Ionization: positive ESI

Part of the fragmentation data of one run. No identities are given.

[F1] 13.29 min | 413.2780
88.0242; 21,
116.0579; 46,
163.1540; 7,
172.1235; 7,
189.0225; 20,
268.9184; 9,
301.1531; 10,
326.9729; 100,
343.1404; 7,
356.2417; 7,
385.1078; 15,
399.1245; 80,
400.1133; 8,
400.1349; 26

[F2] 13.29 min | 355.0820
73.0507; 57,
81.0735; 6,
88.0259; 9,
222.9431; 13,
224.9176; 6,
250.9739; 93,
251.9756; 10,
252.9524; 22,
267.0087; 59,
268.0058; 16,
268.9912; 29,
312.3346; 6,
313.3386; 100,
314.3416; 12

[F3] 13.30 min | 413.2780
73.0493; 16,
88.0245; 24,
116.0568; 39,
133.0154; 15,
189.0197; 19,
301.1525; 13,
326.9728; 100,
327.9750; 18,
331.0566; 15,
333.1617; 15,
383.1777; 14,
385.1158; 13,
399.1183; 47,
400.1281; 62

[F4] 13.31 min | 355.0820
73.0506; 87,
88.0234; 13,
116.0562; 13,
116.1101; 31,
192.9829; 16,
222.9436; 26,
250.9751; 100,
251.9762; 16,
252.9594; 52,
253.9621; 15,
267.0038; 64,
268.0066; 12,
268.9956; 25,
313.3376; 67

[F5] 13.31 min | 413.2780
73.0493; 39,
88.0282; 25,
116.0575; 100,
172.1192; 22,
189.0171; 21,
268.9668; 20,
301.1512; 20,
326.9780; 82,
327.9694; 25,
383.9711; 16,
385.1103; 17,
399.1196; 98,
399.1525; 16,
400.1363; 17

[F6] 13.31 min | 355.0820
73.0505; 73,
116.0574; 23,
194.9654; 9,
222.9448; 12,
250.9770; 100,
251.9721; 27,
252.9560; 12,
252.9837; 9,
267.0062; 100,
268.0291; 10,
269.0037; 22,
270.9787; 24,
285.0283; 10,
313.3383; 85

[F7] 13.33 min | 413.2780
73.0530; 26,
88.0260; 19,
116.0579; 100,
123.1180; 7,
133.0202; 8,
171.0101; 23,
172.1115; 9,
189.0230; 11,
301.1441; 18,
301.1558; 13,
326.9802; 76,
327.9776; 16,
398.1863; 14,
399.1304; 35

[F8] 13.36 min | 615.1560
223.0819; 1,
269.0071; 1,
270.0033; 1,
283.0570; 1,
615.1547; 100

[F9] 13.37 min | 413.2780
88.0300; 11,
116.0563; 100,
125.1183; 5,
133.0214; 9,
150.9724; 7,
153.0880; 8,
171.0101; 8,
172.1181; 25,
173.1259; 11,
222.2303; 5,
230.1546; 6,
250.0373; 6,
286.1777; 6,
326.9686; 61

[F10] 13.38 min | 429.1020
73.0512; 58,
147.0713; 100,
148.0716; 18,
149.0490; 52,
207.0361; 11,
212.2408; 33,
213.2454; 9,
230.2559; 88,
231.2587; 18,
324.9951; 49,
325.9959; 14,
341.0282; 14,
415.1559; 40,
416.1618; 31

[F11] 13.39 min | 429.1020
73.0510; 60,
74.0483; 9,
147.0705; 100,
149.0500; 47,
191.0044; 21,
207.0402; 25,
212.2451; 19,
230.2532; 77,
231.2617; 17,
324.9965; 51,
325.9948; 15,
326.9971; 9,
341.0260; 22,
415.1570; 44

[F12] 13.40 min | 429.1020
73.0507; 50,
147.0711; 100,
149.0491; 53,
191.0087; 19,
207.0368; 30,
212.2465; 19,
230.2547; 58,
324.9981; 64,
325.9967; 25,
341.0286; 23,
415.1302; 14,
415.1450; 19,
415.1635; 21,
416.1558; 21

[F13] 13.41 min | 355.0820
73.0515; 73,
74.0487; 28,
88.0257; 27,
98.0480; 18,
191.0122; 13,
222.9374; 12,
250.9723; 84,
251.9723; 34,
252.9541; 66,
267.0035; 100,
267.9998; 25,
268.9848; 26,
270.9809; 19,
324.9924; 24

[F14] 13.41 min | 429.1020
73.0508; 52,
95.0896; 13,
147.0684; 100,
149.0500; 54,
207.0380; 18,
230.2559; 71,
231.2585; 21,
244.2784; 15,
324.9957; 41,
325.9946; 17,
326.9787; 18,
341.0247; 27,
415.1563; 44,
416.1573; 30

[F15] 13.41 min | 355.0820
61.0118; 14,
73.0504; 100,
88.0243; 46,
116.0593; 21,
148.0975; 20,
250.9753; 75,
251.9766; 23,
252.9499; 26,
252.9728; 15,
254.9405; 21,
267.0110; 40,
268.9795; 25,
268.9980; 16,
285.0235; 15

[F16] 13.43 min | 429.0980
73.0501; 43,
91.0593; 25,
137.0727; 22,
147.0657; 77,
147.0803; 24,
149.0543; 32,
226.2536; 52,
230.2544; 100,
256.1246; 78,
324.9925; 60,
326.9918; 46,
402.1386; 28,
415.1569; 50,
416.1609; 24

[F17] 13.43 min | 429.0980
73.0517; 59,
95.0908; 47,
97.1083; 37,
105.0759; 30,
131.0378; 43,
147.0692; 88,
148.0697; 56,
149.0422; 59,
207.0321; 37,
212.2411; 59,
230.2500; 74,
324.9893; 40,
415.1533; 100,
416.1490; 31

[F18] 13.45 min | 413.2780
73.0507; 20,
88.0264; 26,
111.0983; 12,
116.0590; 100,
125.1006; 12,
128.1480; 18,
129.0736; 13,
145.1001; 15,
159.1214; 13,
172.1242; 14,
173.1131; 13,
189.0221; 19,
325.0010; 12,
327.9795; 48

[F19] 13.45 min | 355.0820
88.0821; 23,
95.0911; 7,
101.0431; 6,
102.0959; 11,
108.0975; 4,
116.0571; 11,
186.1903; 100,
187.1944; 9,
225.0116; 4,
250.9757; 6,
256.2744; 6,
267.0057; 4,
268.0014; 6,
268.9813; 7

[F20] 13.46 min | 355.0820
73.0515; 7,
81.0743; 5,
85.1083; 4,
88.0799; 31,
102.0982; 14,
116.0571; 4,
116.1118; 5,
148.0926; 5,
186.1911; 100,
186.2271; 5,
187.1925; 19,
188.1970; 5,
267.0078; 7

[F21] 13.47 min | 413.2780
81.0735; 8,
88.0228; 25,
116.0572; 100,
117.0546; 10,
133.0202; 7,
147.1209; 12,
154.0837; 7,
170.0051; 7,
189.0236; 11,
233.1024; 9,
240.1477; 10,
243.0270; 10,
299.1901; 7,
326.9741; 18

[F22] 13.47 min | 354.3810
88.0793; 21,
97.0590; 3,
99.0598; 4,
102.0957; 17,
116.1114; 6,
186.1905; 90,
187.1935; 9,
187.2055; 3,
250.9767; 4,
354.3819; 100

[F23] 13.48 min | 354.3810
74.0643; 8,
81.0726; 2,
83.0907; 2,
88.0792; 28,
102.0952; 10,
112.1188; 4,
116.1097; 3,
166.9846; 5,
186.1913; 78,
186.2222; 2,
187.1947; 12,
250.9724; 3,
256.2753; 4,
354.3812; 100

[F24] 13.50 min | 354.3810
69.0736; 5,
73.0517; 4,
74.0599; 4,
88.0801; 26,
102.0972; 16,
116.1101; 8,
168.1783; 4,
186.1927; 72,
187.1952; 4,
228.2403; 4,
242.2578; 5,
250.9691; 4,
268.0079; 4,
354.3799; 100

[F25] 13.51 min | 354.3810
71.0903; 3,
74.0665; 5,
88.0789; 9,
95.0913; 8,
99.0634; 8,
102.0979; 11,
144.1403; 4,
186.1910; 69,
186.2262; 6,
187.1949; 7,
250.9777; 6,
268.0091; 6,
271.2984; 4,
354.3853; 100

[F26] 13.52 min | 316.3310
67.0570; 5,
70.0672; 31,
75.0305; 6,
79.0564; 5,
88.0796; 100,
102.0945; 26,
106.0888; 70,
118.9142; 8,
213.1176; 9,
231.1439; 5,
260.1187; 6,
272.1560; 16,
298.3121; 18,
316.3301; 78

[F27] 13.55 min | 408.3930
72.0486; 8,
86.0659; 7,
114.0609; 4,
212.2048; 33,
212.2446; 30,
213.2478; 6,
230.2570; 12,
231.2582; 4,
240.2398; 100,
241.2470; 21,
254.2556; 20,
380.4015; 54,
381.3962; 9,
408.3977; 7

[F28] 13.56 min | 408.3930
72.0486; 7,
86.0643; 10,
95.0929; 5,
114.0540; 3,
212.2096; 26,
212.2426; 26,
213.2110; 5,
230.2560; 7,
240.2397; 100,
241.2419; 15,
254.2566; 23,
380.3976; 51,
381.4021; 12,
408.3885; 11

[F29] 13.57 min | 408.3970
72.0479; 6,
81.0743; 4,
95.0886; 5,
114.0585; 6,
212.2072; 22,
212.2444; 27,
213.2085; 4,
230.2571; 8,
240.2397; 100,
241.2440; 19,
254.2553; 17,
380.3994; 50,
381.4022; 9,
408.3997; 6

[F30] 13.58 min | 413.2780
88.0248; 18,
88.0327; 16,
116.0580; 100,
128.1530; 7,
133.0204; 14,
163.0812; 9,
170.1542; 8,
171.0142; 28,
172.1212; 28,
202.1215; 9,
227.1950; 10,
284.8769; 13,
324.9935; 11,
326.9740; 21
